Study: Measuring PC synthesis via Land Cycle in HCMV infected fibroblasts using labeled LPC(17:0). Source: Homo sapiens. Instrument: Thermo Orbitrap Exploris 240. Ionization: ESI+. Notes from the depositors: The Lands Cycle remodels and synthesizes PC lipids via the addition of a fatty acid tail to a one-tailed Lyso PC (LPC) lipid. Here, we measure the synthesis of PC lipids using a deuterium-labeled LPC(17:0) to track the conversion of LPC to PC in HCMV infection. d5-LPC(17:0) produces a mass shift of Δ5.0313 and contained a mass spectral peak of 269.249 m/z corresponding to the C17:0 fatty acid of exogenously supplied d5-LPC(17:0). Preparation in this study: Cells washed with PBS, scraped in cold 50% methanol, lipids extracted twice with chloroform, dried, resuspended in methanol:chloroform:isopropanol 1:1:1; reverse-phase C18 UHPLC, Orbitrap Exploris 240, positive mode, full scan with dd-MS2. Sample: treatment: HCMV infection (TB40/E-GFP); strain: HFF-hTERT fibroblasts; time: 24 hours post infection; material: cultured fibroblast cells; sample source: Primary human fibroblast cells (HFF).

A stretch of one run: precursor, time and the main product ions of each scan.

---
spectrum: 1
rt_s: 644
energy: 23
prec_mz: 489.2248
mz_values: [489.225,202.078,433.251,377.188,418.997]
intensity_values: [100,9,4,2,2]

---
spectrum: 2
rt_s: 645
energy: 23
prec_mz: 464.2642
mz_values: [202.078,433.747,376.165,430.399,54.017,58.017,144.947,86.066]
intensity_values: [100,33,31,27,26,25,24,23]

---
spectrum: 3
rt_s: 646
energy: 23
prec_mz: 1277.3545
mz_values: [355.070,299.062,221.084,429.089,239.095,359.029,356.071,202.078,430.090,281.051,295.104,225.043,415.037,149.045]
intensity_values: [100,56,50,46,41,32,29,28,26,26,24,22,22,19]

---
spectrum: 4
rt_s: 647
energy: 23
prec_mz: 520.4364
mz_values: [202.078,203.081,222.083,130.111,334.112,365.882]
intensity_values: [100,21,20,19,18,16]

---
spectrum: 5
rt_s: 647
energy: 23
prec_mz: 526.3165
mz_values: [202.078,327.201,441.226,56.945,107.967,151.838,367.898,176.198]
intensity_values: [100,33,27,18,18,15,15,15]

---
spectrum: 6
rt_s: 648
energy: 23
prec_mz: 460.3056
mz_values: [202.078,295.190,279.967,295.962,355.072,203.081,401.221,72.887,74.017,162.003,236.755,143.030,157.202]
intensity_values: [100,24,23,22,22,20,20,20,19,19,19,18,18]

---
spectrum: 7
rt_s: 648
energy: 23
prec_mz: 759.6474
mz_values: [759.648,299.062,300.062,355.070,184.073,429.088,430.091,504.109,359.029,281.051,416.037,415.035,505.103,503.106]
intensity_values: [100,16,11,9,8,7,7,7,6,6,6,5,5,5]

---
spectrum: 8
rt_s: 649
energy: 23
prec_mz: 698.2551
mz_values: [102.128,202.077,537.488,295.104,369.122,239.095,509.456,397.329,221.085,481.428,299.060,408.335]
intensity_values: [100,56,52,44,36,34,28,18,17,16,12,12]

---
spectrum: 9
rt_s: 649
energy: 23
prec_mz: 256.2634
mz_values: [256.263,202.078]
intensity_values: [100,1]

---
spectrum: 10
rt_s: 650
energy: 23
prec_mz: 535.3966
mz_values: [535.396,299.061,202.078,503.106,415.037,281.050,341.396,147.062,142.052]
intensity_values: [100,5,4,3,3,2,2,2,2]

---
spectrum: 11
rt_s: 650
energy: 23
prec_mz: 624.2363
mz_values: [202.077,239.095,295.103,406.934,244.015,544.166,278.263,313.848,197.074]
intensity_values: [100,37,28,20,19,19,18,18,17]

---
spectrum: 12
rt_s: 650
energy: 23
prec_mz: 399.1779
mz_values: [399.178,202.078,116.107,134.117,380.351,381.357]
intensity_values: [100,2,2,2,1,1]

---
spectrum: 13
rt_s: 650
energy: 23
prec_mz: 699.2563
mz_values: [102.128,202.077,509.457,537.488,295.102,510.460,397.330,481.425,370.123,657.602,325.070,239.095,133.931,85.901]
intensity_values: [100,57,36,23,15,15,15,13,12,12,11,10,9,8]

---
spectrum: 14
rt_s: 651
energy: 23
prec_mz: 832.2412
mz_values: [355.070,299.062,202.078,429.089,239.095,221.085,503.109,359.029,281.051,415.036,355.097,418.997,184.073,295.101]
intensity_values: [100,34,25,19,16,16,11,11,11,10,9,6,6,5]

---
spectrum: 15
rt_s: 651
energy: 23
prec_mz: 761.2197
mz_values: [184.073,299.061,300.064,301.060,202.078,417.035,355.071,506.107,505.106]
intensity_values: [100,11,9,9,8,6,6,6,4]

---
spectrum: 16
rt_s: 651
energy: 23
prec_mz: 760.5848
mz_values: [184.073,299.062,760.581,505.106,202.077,431.087,301.059,355.070,357.068,417.035,300.062,281.052,415.036,429.089]
intensity_values: [100,33,17,15,15,13,13,12,12,12,11,11,10,10]

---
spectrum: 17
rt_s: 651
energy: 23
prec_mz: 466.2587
mz_values: [202.078,138.174,182.818,206.037,369.308]
intensity_values: [100,19,19,18,16]

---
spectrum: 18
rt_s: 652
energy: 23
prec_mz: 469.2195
mz_values: [469.220,202.078,170.806,186.924,54.008,141.161,229.748]
intensity_values: [100,24,5,5,5,5,4]

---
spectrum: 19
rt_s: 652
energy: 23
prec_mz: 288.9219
mz_values: [202.078,220.934,90.977,136.886,57.957,184.231,218.766,284.065,268.169,96.984]
intensity_values: [100,71,61,23,22,22,21,21,20,20]

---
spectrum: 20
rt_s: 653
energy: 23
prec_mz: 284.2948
mz_values: [284.295,202.077]
intensity_values: [100,1]

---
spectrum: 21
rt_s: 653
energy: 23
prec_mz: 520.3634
mz_values: [202.077,111.857,330.132,71.024,509.684,95.056,197.217,66.038,340.110]
intensity_values: [100,20,19,19,16,15,15,15,15]

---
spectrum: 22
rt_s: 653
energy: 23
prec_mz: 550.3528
mz_values: [202.078,373.320,478.538,249.944,229.816,267.092]
intensity_values: [100,19,18,18,18,18]

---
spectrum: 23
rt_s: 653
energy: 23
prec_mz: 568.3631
mz_values: [202.078,203.084,483.270,255.144,194.192,232.933,235.201,350.798,506.178,77.013,180.119]
intensity_values: [100,37,34,30,28,25,25,24,24,22,21]

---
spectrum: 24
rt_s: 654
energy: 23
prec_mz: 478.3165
mz_values: [202.078,53.019,378.053,215.199,52.036,94.028]
intensity_values: [100,22,21,21,19,17]

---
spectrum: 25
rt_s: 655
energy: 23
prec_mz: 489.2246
mz_values: [489.226,202.078,433.250,377.187,418.995,107.898,69.882,175.038,348.155,248.171,227.938,101.008,58.971,65.012]
intensity_values: [100,7,3,2,1,1,1,1,1,1,1,1,1,1]

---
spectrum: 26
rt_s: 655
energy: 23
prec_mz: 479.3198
mz_values: [202.077,68.970,316.053,168.929]
intensity_values: [100,20,19,16]

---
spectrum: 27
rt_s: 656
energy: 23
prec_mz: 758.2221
mz_values: [299.062,429.088,503.108,359.028,415.037,281.051,355.070,239.095,184.073,221.085,202.078,341.019,149.045,225.043]
intensity_values: [100,66,60,43,42,42,39,27,27,17,15,14,11,10]

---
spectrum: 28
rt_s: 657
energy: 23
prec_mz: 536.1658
mz_values: [299.062,202.078,281.052,503.107,415.036,131.887,353.122,341.100,192.201,107.930,374.293]
intensity_values: [100,75,33,32,32,16,16,14,14,13,13]

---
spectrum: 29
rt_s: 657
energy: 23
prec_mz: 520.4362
mz_values: [202.078,180.857,328.250,330.845,351.229,173.076,264.268,271.047,258.028,109.055,395.391,126.010,385.049,257.024]
intensity_values: [100,21,20,20,19,18,18,18,18,17,17,17,17,17]

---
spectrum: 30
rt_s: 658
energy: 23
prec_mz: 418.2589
mz_values: [202.078,210.835,184.045,203.081]
intensity_values: [100,23,21,20]

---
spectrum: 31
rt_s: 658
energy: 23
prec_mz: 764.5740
mz_values: [102.128,663.453,202.078,607.391,81.889,282.935,567.341,316.794,670.231,150.085,261.811,434.130,284.808,489.124]
intensity_values: [100,36,26,14,7,6,6,5,5,5,5,5,5,5]

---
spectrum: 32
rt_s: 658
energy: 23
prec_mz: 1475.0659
mz_values: [603.534,202.078,291.768,151.142,746.253,160.831]
intensity_values: [100,32,8,7,7,7]

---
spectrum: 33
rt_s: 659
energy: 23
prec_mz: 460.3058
mz_values: [202.077,232.940,291.065,151.136,53.080,93.975,62.068]
intensity_values: [100,22,19,19,17,17,16]

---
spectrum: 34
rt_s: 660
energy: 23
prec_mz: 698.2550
mz_values: [102.128,202.078,369.122,509.455,537.489,295.103,221.085,239.096,397.331,299.060,481.427,544.242,243.827,295.369]
intensity_values: [100,68,63,57,50,43,38,35,31,28,27,16,16,15]

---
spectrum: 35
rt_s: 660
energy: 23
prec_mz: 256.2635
mz_values: [256.263,256.186]
intensity_values: [100,1]

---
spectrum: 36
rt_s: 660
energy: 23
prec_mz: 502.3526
mz_values: [202.078,299.061,281.051,397.960,415.038,169.098,354.684,191.934,109.989]
intensity_values: [100,34,29,21,21,20,19,18,18]

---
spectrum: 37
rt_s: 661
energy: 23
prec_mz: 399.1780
mz_values: [399.178,134.118,202.078,116.107,381.356,380.353]
intensity_values: [100,2,2,1,1,1]

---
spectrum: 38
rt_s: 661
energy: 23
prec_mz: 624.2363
mz_values: [202.077,112.077,511.773,81.954]
intensity_values: [100,23,20,18]

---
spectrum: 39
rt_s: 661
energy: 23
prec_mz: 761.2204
mz_values: [184.073,202.078,431.087,506.107,301.061,300.062,299.062,430.091,505.106,504.109,281.052,356.071,432.087,362.028]
intensity_values: [100,13,11,11,11,10,10,9,8,6,6,6,5,5]

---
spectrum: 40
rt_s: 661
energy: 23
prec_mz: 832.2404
mz_values: [355.070,299.062,202.078,415.036,239.095,429.088,221.085,281.051,503.105,225.043,341.020,359.028,113.147,745.468]
intensity_values: [100,40,22,19,18,15,13,12,10,9,8,7,6,6]

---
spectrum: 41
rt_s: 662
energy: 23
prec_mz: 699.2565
mz_values: [102.128,202.078,509.455,537.487,295.104,397.331,510.460,239.095,514.222,607.269,643.588,221.084,203.081,396.908]
intensity_values: [100,42,33,28,21,19,17,13,13,13,13,12,12,11]

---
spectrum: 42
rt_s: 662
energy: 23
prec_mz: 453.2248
mz_values: [453.225,202.078,155.143,81.070,55.002,95.086,211.205,57.070,133.086,206.995,172.970,232.205,201.879,88.062]
intensity_values: [100,17,8,7,6,6,6,5,5,5,5,5,5,4]

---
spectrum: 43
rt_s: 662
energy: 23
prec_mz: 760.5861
mz_values: [184.073,299.062,505.106,300.063,301.059,202.078,417.035,431.087,429.089,281.052,361.027,430.091,357.069,415.037]
intensity_values: [100,44,28,21,20,19,18,18,16,14,13,12,12,12]

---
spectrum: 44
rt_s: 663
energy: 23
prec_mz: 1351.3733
mz_values: [355.070,299.062,429.089,221.085,239.095,202.078,356.070,359.029,415.038,225.043,281.051,430.090,149.045,295.104]
intensity_values: [100,62,54,49,43,36,33,31,27,23,22,21,18,15]

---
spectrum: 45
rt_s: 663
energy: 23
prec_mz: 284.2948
mz_values: [284.295,202.078]
intensity_values: [100,1]

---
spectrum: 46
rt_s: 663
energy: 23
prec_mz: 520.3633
mz_values: [202.078,299.059,300.064,477.689,421.284,283.105]
intensity_values: [100,28,20,20,18,18]

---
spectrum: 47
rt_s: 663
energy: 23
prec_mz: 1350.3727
mz_values: [355.070,429.089,299.062,221.084,239.095,202.078,281.052,359.029,415.037,295.103,225.044,503.108,149.045,341.020]
intensity_values: [100,79,58,58,44,36,32,32,30,23,22,15,14,11]

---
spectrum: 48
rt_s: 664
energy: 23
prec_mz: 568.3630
mz_values: [202.078,286.262,378.201,204.997,348.721]
intensity_values: [100,16,15,15,15]

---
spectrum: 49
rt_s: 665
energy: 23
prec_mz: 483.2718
mz_values: [202.077,467.357,399.178,89.060,107.967,209.117,195.974,246.976,240.126,175.839]
intensity_values: [100,67,67,29,26,24,23,21,21,21]

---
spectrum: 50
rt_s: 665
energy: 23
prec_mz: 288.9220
mz_values: [202.078,220.935,203.082,90.977,239.113,65.065,233.879,274.187,90.065]
intensity_values: [100,53,32,26,21,17,17,16,16]

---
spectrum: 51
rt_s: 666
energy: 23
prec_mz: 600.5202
mz_values: [202.077,203.082,133.086,85.915,78.111,482.910,160.919,568.241]
intensity_values: [100,41,37,37,32,31,28,28]

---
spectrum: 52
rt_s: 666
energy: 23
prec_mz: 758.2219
mz_values: [299.062,503.108,429.089,355.070,415.037,281.051,359.029,239.095,184.074,221.084,149.045,202.078,167.056,341.019]
intensity_values: [100,65,64,56,46,44,35,24,23,21,17,16,11,10]

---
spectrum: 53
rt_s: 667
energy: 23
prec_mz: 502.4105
mz_values: [202.078,299.062,415.038,78.047,283.906,281.051,73.902,254.244]
intensity_values: [100,69,53,26,26,23,23,21]

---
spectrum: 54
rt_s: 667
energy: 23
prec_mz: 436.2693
mz_values: [202.078,400.733,416.858,57.088,110.907,98.964,65.055,123.121]
intensity_values: [100,19,19,19,18,18,17,16]

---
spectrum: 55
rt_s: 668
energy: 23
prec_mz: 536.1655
mz_values: [202.078,299.063,281.051,503.109,415.036,341.015,342.122,232.931,135.034,135.099,232.060]
intensity_values: [100,89,47,45,32,19,18,18,18,17,17]

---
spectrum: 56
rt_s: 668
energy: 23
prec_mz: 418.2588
mz_values: [202.078,203.082,153.064,192.784]
intensity_values: [100,24,16,16]

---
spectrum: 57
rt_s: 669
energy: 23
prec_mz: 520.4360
mz_values: [202.078,279.052,197.957,332.059,267.033,74.975,77.915]
intensity_values: [100,27,26,26,25,24,22]

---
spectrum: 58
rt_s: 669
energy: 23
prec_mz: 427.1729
mz_values: [427.172,202.078,203.082,62.894,176.045,381.799,81.070,50.016,242.740,133.854]
intensity_values: [100,12,4,4,3,3,3,3,3,3]

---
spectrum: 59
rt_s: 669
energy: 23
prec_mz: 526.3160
mz_values: [202.078,441.224,327.201,133.086,429.034,249.959,78.914]
intensity_values: [100,57,34,24,22,21,18]

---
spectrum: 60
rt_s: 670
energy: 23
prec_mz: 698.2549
mz_values: [102.128,202.078,509.457,369.122,239.095,295.104,221.085,537.486,397.332,481.425,299.062,568.248,98.930,366.177]
intensity_values: [100,60,43,38,38,29,28,28,19,16,15,12,11,11]

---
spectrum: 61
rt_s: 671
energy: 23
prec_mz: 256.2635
mz_values: [256.263,256.186]
intensity_values: [100,1]

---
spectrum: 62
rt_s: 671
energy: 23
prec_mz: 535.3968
mz_values: [535.397,202.078,299.063,415.036,203.083,281.051,413.010,433.285]
intensity_values: [100,6,4,2,2,2,2,1]

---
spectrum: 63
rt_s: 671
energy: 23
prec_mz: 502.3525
mz_values: [202.077,299.063,281.051,203.082,415.033,288.787,317.916,149.046,164.796,325.132,328.070,407.164]
intensity_values: [100,45,27,25,24,21,18,18,18,18,18,18]

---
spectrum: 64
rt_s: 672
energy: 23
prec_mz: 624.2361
mz_values: [202.078,369.121,451.237,296.271,254.015,268.837]
intensity_values: [100,21,21,17,17,16]

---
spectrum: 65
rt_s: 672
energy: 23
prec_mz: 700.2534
mz_values: [202.078,102.128,295.104,219.038]
intensity_values: [100,75,27,23]

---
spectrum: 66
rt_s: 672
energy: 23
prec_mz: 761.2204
mz_values: [184.073,299.062,202.078,300.062,301.060,506.106,431.087,432.087,281.051,185.077,302.061,430.091,504.111,429.088]
intensity_values: [100,14,14,13,11,8,6,6,6,6,5,5,5,5]

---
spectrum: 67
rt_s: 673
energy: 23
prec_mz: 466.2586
mz_values: [202.078,208.182,71.046]
intensity_values: [100,16,15]

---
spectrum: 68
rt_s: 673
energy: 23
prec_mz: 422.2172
mz_values: [202.078,196.760,148.625,170.624,159.720,183.582,78.878]
intensity_values: [100,25,24,24,23,23,23]

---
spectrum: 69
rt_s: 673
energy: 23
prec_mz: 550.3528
mz_values: [202.078,88.067,155.188]
intensity_values: [100,22,20]

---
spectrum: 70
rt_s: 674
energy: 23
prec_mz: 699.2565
mz_values: [102.128,202.078,509.458,537.488,239.095,296.103,481.427,295.102,643.585,397.331,221.084,671.326,152.016,370.121]
intensity_values: [100,40,31,25,23,16,15,13,11,11,10,10,10,10]

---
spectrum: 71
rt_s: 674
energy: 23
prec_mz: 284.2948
mz_values: [284.295,202.077]
intensity_values: [100,1]

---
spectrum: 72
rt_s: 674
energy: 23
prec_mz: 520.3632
mz_values: [202.078,203.081,316.728,322.220,55.922,123.855]
intensity_values: [100,24,19,18,18,17]

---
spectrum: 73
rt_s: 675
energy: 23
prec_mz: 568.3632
mz_values: [202.078,539.976,136.125,66.044,353.065,94.021,156.168,99.020]
intensity_values: [100,24,23,21,21,20,19,18]

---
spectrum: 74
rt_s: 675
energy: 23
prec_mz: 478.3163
mz_values: [202.078,178.181,162.176,105.068,114.931,243.020,391.400,348.404,305.339,93.010]
intensity_values: [100,23,20,19,18,18,17,17,16,15]

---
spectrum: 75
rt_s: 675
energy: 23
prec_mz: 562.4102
mz_values: [202.077,381.039,346.186,353.770,337.991,121.976,521.697,243.963,184.202,533.252,253.188]
intensity_values: [100,21,21,21,20,19,19,18,18,17,16]

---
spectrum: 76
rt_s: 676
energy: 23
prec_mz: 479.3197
mz_values: [202.077,62.073,104.003]
intensity_values: [100,17,16]

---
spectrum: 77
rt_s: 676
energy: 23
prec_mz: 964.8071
mz_values: [102.128,202.078]
intensity_values: [100,7]

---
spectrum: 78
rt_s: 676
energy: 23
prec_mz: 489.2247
mz_values: [489.225,202.078,433.250,377.189,267.782,63.899,297.783,133.116,256.890,199.152]
intensity_values: [100,5,3,3,1,1,1,1,1,1]

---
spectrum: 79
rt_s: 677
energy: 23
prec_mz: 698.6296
mz_values: [102.128,202.078,369.122,509.456,295.103,239.095,221.085,537.488,397.333,225.042,481.421,281.051,222.085,453.393]
intensity_values: [100,67,55,55,52,48,48,35,20,18,18,16,14,14]

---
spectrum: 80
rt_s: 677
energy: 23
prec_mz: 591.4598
mz_values: [591.459,202.078,558.941,104.038,78.066,120.937,89.999,86.096,116.871]
intensity_values: [100,4,1,1,1,1,1,1,1]

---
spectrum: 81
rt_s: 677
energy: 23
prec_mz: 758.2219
mz_values: [299.062,429.089,503.107,415.037,355.070,281.051,359.029,239.095,202.078,184.074,221.084,149.045,341.018,167.056]
intensity_values: [100,67,56,53,49,45,37,20,19,19,17,15,11,10]

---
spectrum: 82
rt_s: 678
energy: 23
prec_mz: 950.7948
mz_values: [202.077,496.269,112.077,118.845,279.227]
intensity_values: [100,23,22,21,21]

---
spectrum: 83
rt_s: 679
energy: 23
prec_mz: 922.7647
mz_values: [202.078,642.580,691.675,349.807,774.780,345.654,483.474,474.846,671.266]
intensity_values: [100,31,20,18,18,18,17,17,17]

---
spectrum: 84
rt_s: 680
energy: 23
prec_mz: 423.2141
mz_values: [423.214,202.078,89.060,128.896,52.996]
intensity_values: [100,5,3,1,1]

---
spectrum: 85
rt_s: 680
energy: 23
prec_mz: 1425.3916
mz_values: [355.070,299.062,429.090,202.078,221.085,239.095,225.043,356.072,359.029,415.038,281.052,149.045,341.019,430.090]
intensity_values: [100,61,54,49,49,46,38,31,28,25,23,23,22,22]

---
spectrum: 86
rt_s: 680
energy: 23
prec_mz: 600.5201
mz_values: [202.078,158.912,219.010,404.715,64.978,239.829,238.002]
intensity_values: [100,20,20,20,18,18,17]

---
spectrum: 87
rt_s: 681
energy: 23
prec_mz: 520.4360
mz_values: [202.078,410.666,176.205,86.002,489.945,97.060,320.990,182.047,80.925]
intensity_values: [100,25,25,24,23,23,23,23,22]

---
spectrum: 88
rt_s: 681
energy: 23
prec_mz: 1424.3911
mz_values: [355.070,429.088,202.078,299.062,221.085,359.029,281.052,415.038,239.095,295.103,343.039,672.744,149.045,282.813]
intensity_values: [100,71,67,67,43,43,33,33,31,21,19,18,18,16]

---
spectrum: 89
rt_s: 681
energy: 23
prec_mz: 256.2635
mz_values: [256.263]
intensity_values: [100]

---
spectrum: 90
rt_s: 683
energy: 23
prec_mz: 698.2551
mz_values: [102.128,509.455,202.078,295.103,369.121,537.486,239.096,221.085,397.330,481.426,225.044,307.948,299.062,379.046]
intensity_values: [100,61,53,53,51,38,37,33,22,20,18,17,16,14]

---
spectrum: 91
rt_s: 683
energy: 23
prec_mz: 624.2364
mz_values: [202.078,295.104,239.094,72.918,576.290,430.194,300.113,228.175,290.697,448.970,65.969,160.116,247.959,69.942]
intensity_values: [100,31,26,22,22,21,19,19,19,19,19,18,18,17]
